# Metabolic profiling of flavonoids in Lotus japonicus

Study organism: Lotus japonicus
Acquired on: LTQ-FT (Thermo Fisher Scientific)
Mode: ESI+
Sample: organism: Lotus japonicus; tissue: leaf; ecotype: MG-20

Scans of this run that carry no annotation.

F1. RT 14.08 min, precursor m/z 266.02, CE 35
strong (>30%): 249.06

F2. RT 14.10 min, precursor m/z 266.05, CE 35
strong (>30%): 249.00

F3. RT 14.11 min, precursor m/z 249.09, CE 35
strong (>30%): 115.09 173.04
medium (5-30%): 101.02 117.03 175.09 231.07
weak (<5%): 174.13

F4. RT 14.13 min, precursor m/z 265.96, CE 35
strong (>30%): 249.03

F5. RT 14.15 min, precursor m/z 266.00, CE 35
strong (>30%): 249.04

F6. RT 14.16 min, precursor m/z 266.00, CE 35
strong (>30%): 249.04

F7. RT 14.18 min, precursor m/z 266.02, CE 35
strong (>30%): 249.03

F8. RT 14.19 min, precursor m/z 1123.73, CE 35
strong (>30%): 1065.63 1066.64
medium (5-30%): 994.60 1067.73 1105.66 1106.68 1107.68
weak (<5%): 863.44 995.57 1037.68 1095.67

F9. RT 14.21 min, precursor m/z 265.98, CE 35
strong (>30%): 249.05

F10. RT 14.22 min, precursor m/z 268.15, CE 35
strong (>30%): 136.04
medium (5-30%): 137.08

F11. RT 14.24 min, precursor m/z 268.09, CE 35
strong (>30%): 136.02
medium (5-30%): 137.10

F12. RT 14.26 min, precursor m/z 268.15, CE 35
strong (>30%): 135.98
medium (5-30%): 137.14
